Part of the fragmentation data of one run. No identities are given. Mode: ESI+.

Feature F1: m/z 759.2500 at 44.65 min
<x>183.963 281.042 281.985 429.200 430.107 503.177 504.165 618.527 699.553 741.533</x>
<h>100 42 16 18 11 18 21 8 9 16</h>

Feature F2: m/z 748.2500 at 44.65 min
<x>184.087 431.194 432.096 433.146 447.232 496.434 670.932 685.233 729.725 730.643</x>
<h>100 44 26 31 23 34 41 43 24 34</h>

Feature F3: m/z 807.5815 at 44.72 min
<x>183.988 184.950 186.050 206.898 231.005 525.280 577.502 622.720 788.582 789.681</x>
<h>100 19 7 11 21 18 42 17 16 26</h>

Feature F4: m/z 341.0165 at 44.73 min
<x>97.100 137.078 281.180 285.269 299.232 322.324 323.255 324.183 324.994 326.037</x>
<h>11 8 24 37 9 12 35 9 100 26</h>

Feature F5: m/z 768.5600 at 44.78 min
<x>183.958 551.514 552.390 627.565 709.379 723.560 750.604 751.644</x>
<h>5 100 3 17 15 3 4 2</h>

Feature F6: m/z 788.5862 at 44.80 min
<x>184.017 603.582 616.621 647.564 648.265 730.670 732.566 770.644</x>
<h>13 100 7 75 2 17 2 9</h>

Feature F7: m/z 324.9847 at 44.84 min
<x>151.118 193.175 265.273 267.227 279.156 280.114 282.225 283.176 289.351 307.251</x>
<h>9 8 17 16 12 10 7 16 7 100</h>

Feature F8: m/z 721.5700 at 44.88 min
<x>184.036 185.017 186.018 703.617 704.443</x>
<h>100 29 11 25 2</h>

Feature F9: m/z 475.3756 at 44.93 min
<x>99.087 141.161 155.158 169.183 289.138 303.148 307.154 317.141 321.188 335.239</x>
<h>57 91 53 49 100 87 73 90 44 56</h>

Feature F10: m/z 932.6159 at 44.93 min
<x>268.978 286.989 287.992 304.998 485.201</x>
<h>3 100 16 4 2</h>

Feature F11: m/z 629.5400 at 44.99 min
<x>203.174 204.142 269.262 270.216 271.232 341.298 342.314 343.292 344.258 611.580</x>
<h>3 3 4 6 3 55 100 58 3 6</h>

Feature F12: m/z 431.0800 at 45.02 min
<x>98.984 149.044 151.041 341.016 342.017 343.014 359.027 360.027 361.024 431.085</x>
<h>10 27 8 13 15 64 19 23 100 22</h>

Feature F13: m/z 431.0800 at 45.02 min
<x>318.944 320.946 341.047 342.031 343.032 343.897 361.027</x>
<h>2 4 20 27 100 3 2</h>

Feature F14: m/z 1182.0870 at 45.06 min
<x>573.136 601.173 602.135 673.194 701.156 847.672 931.792 1162.616 1163.886 1165.161</x>
<h>27 62 2 21 75 3 3 5 16 100</h>

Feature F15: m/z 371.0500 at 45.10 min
<x>128.987 147.019 194.983 241.179 259.231 294.954 311.098 328.951 352.933 355.086</x>
<h>12 7 24 9 36 12 9 100 26 26</h>

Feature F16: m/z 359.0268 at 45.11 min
<x>211.136 246.136 296.174 299.211 313.246 314.123 317.103 340.227 341.187 342.233</x>
<h>18 13 22 35 29 100 24 19 86 44</h>

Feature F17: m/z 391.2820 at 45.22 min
<x>71.096 113.078 148.994 167.009 261.145 279.131 279.940 373.360</x>
<h>12 37 92 21 16 100 3 8</h>

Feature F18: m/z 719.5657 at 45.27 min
<x>184.001 184.994 702.640</x>
<h>100 16 25</h>

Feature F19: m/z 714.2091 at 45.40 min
<x>354.997 371.116 531.513 573.484 654.525 655.452 656.341 669.514 695.536 696.445</x>
<h>30 49 15 15 9 100 6 6 7 12</h>

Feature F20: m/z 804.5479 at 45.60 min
<x>183.967 605.571 619.562 620.503 621.532 663.574 743.583 744.503 745.504 786.617</x>
<h>100 4 11 2 2 3 2 15 13 6</h>

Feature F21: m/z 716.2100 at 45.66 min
<x>183.992 355.109 371.160 372.199 373.116 547.556 575.598 656.463 657.549 698.599</x>
<h>100 10 14 10 15 17 36 26 15 17</h>

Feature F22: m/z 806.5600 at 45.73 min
<x>183.991 185.029 389.288 418.261 566.406 611.641 621.653 719.510 747.642 788.740</x>
<h>100 5 15 25 2 2 6 6 3 19</h>

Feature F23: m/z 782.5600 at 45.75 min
<x>183.959 184.946 186.006 422.358 565.667 599.672 641.619 722.662 723.555 764.535</x>
<h>100 22 9 2 8 3 4 3 10 6</h>

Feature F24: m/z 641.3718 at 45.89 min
<x>195.002 341.402 456.425 578.540 581.488 583.461 595.611 596.676 623.589 624.507</x>
<h>100 11 12 24 11 12 9 13 33 27</h>

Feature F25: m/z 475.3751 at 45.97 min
<x>85.110 99.090 141.101 155.073 169.175 289.103 303.180 307.176 317.146 457.499</x>
<h>21 31 51 35 31 100 46 34 72 19</h>

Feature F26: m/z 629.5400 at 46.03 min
<x>203.138 269.298 270.262 271.274 341.301 342.281 343.308 345.231 347.351 611.506</x>
<h>3 5 5 4 48 100 55 5 3 8</h>

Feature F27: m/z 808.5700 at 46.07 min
<x>183.999 185.008 186.030 623.535 790.573</x>
<h>100 22 7 20 3</h>

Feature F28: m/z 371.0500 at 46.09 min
<x>128.997 147.063 195.006 241.127 259.109 294.982 311.050 328.954 353.189 355.051</x>
<h>11 11 26 9 32 14 11 100 28 35</h>

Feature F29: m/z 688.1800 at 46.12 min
<x>184.072 223.062 281.049 299.059 301.057 355.068 356.068 357.066 431.085 547.469</x>
<h>33 44 26 28 20 80 46 100 27 31</h>

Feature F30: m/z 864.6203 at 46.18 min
<x>184.113 522.666 679.645 779.683 801.815 804.831 805.678 806.733 832.664 846.661</x>
<h>22 14 72 100 17 12 14 24 9 57</h>

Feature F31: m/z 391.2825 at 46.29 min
<x>113.080 148.936 166.985 233.205 261.188 279.089 373.234</x>
<h>32 82 22 2 20 100 9</h>

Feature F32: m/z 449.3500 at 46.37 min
<x>99.108 141.062 142.108 143.171 289.103 290.162 291.136 308.178 309.224 431.477</x>
<h>20 61 52 17 30 80 100 20 30 42</h>

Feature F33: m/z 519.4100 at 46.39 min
<x>184.055 195.096 280.918 456.370 459.422 461.249 473.439 474.421 500.560 501.421</x>
<h>7 8 10 30 11 12 10 54 8 100</h>

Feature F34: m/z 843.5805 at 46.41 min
<x>184.072 185.077 186.076 193.036 194.247 198.973 221.067 401.481 410.991 496.213</x>
<h>100 12 8 38 4 18 67 4 4 4</h>

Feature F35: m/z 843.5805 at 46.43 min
<x>184.010 220.950 583.520 603.336 651.633 657.962 658.640 784.638 825.599 826.549</x>
<h>14 21 59 14 60 14 100 16 64 11</h>

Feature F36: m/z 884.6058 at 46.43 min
<x>97.109 184.072 262.050 341.304 619.454 676.525 718.434 753.565 797.501 884.602</x>
<h>1 11 4 1 1 1 1 1 11 100</h>

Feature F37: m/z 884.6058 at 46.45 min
<x>258.105 627.566 628.430 699.685 783.689 786.437 797.705 802.673 826.636 866.630</x>
<h>34 100 10 64 46 12 82 44 10 32</h>

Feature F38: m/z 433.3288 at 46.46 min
<x>98.984 149.022 208.952 210.949 238.998</x>
<h>100 50 9 11 3</h>

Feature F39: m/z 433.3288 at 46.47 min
<x>85.105 127.037 141.084 148.977 275.024 289.048 293.153 307.212 320.903 322.884</x>
<h>33 59 66 16 95 100 35 27 48 34</h>

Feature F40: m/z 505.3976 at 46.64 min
<x>329.359 417.457 424.513 442.341 460.370 469.479 487.537 488.476 489.301 496.860</x>
<h>14 19 13 15 82 21 100 16 15 18</h>

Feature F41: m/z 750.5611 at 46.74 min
<x>184.017 496.336 497.349 498.411 607.671 609.499 687.598 691.538 732.577 733.446</x>
<h>100 6 6 7 3 20 5 4 59 4</h>

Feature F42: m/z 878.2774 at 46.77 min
<x>280.999 341.040 355.044 371.058 429.064 445.097 503.103 576.973 815.117 819.549</x>
<h>23 11 100 29 25 24 26 12 49 17</h>

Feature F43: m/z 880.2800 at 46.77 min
<x>281.086 355.069 356.028 357.089 371.145 429.165 447.185 505.084 793.525 817.184</x>
<h>28 91 57 58 27 31 27 33 100 83</h>

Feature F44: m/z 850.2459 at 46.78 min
<x>120.965 124.036 184.072 222.012 223.016 224.017 552.060 650.510 651.523 652.610</x>
<h>18 8 62 100 16 11 4 5 8 5</h>

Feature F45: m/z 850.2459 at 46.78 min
<x>221.939 355.043 371.060 429.097 445.151 503.029 577.034 650.588 748.562 815.123</x>
<h>22 54 18 15 17 14 13 14 12 100</h>

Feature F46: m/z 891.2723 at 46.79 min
<x>606.249 627.555 705.651 706.683 803.610 805.681 831.727 859.803 872.876 873.759</x>
<h>61 32 83 33 36 29 30 30 100 45</h>

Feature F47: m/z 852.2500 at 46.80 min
<x>355.127 356.097 357.084 371.086 431.108 447.218 505.111 793.411 815.866 817.121</x>
<h>28 17 20 8 9 9 10 14 9 100</h>

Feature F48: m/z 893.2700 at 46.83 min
<x>707.587 708.488 773.580 808.597 833.662 834.703 837.546 848.489 874.730 875.711</x>
<h>35 29 26 71 32 38 25 24 36 100</h>

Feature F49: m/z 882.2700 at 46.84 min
<x>184.072 185.075 283.017 286.988 518.931 538.004 651.398 734.874 794.472 795.483</x>
<h>100 8 5 5 4 4 5 4 12 21</h>

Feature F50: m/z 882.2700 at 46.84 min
<x>184.088 355.175 356.120 357.110 358.099 447.192 794.571 795.565 819.340 864.630</x>
<h>32 50 31 88 65 31 74 100 82 31</h>

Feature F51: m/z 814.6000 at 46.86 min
<x>184.025 544.346 627.620 628.669 629.599 673.584 755.552 756.599 782.635 796.651</x>
<h>9 8 7 11 100 62 4 11 3 6</h>

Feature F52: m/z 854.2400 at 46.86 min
<x>183.986 355.037 356.027 357.059 359.027 447.085 794.596 795.626 819.116 836.710</x>
<h>14 14 14 23 8 10 8 22 100 8</h>

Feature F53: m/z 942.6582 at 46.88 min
<x>628.649 780.677 797.600 802.633 822.998 858.114 883.082 906.625 924.748 925.753</x>
<h>27 23 25 48 24 22 43 31 100 21</h>

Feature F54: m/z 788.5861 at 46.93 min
<x>184.002 603.568 646.778 647.535 648.194 729.500 730.585 744.426 745.530 770.646</x>
<h>17 100 6 99 4 9 5 4 5 5</h>

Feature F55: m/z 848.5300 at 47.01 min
<x>221.997 603.594 604.578 627.576 649.573 653.583 747.557 789.567 816.547 830.683</x>
<h>100 7 36 22 74 7 80 7 3 7</h>

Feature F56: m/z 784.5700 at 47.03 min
<x>184.030 185.026 186.011 643.536 724.561 725.562 766.778</x>
<h>100 20 6 3 5 6 4</h>

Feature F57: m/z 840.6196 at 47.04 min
<x>95.085 104.107 119.085 124.999 184.072 207.051 305.979 341.303 655.560 657.478</x>
<h>3 3 2 3 100 11 2 3 22 2</h>

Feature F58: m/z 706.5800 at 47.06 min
<x>124.999 184.072 185.076 186.077</x>
<h>2 100 16 15</h>

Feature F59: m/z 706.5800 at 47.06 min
<x>184.021 185.009 186.029 186.991 688.596</x>
<h>100 32 26 3 14</h>

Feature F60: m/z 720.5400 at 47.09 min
<x>183.978 184.966 185.950 596.505 661.509 702.467</x>
<h>100 27 13 12 5 4</h>

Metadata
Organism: Mus musculus
Instrument: LTQ Orbitrap Velos
Time: 4 days
Method: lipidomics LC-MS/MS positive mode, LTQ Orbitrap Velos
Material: lung
Title: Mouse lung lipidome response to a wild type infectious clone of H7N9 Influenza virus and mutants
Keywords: omics, lipidomics, H7N9
Accession: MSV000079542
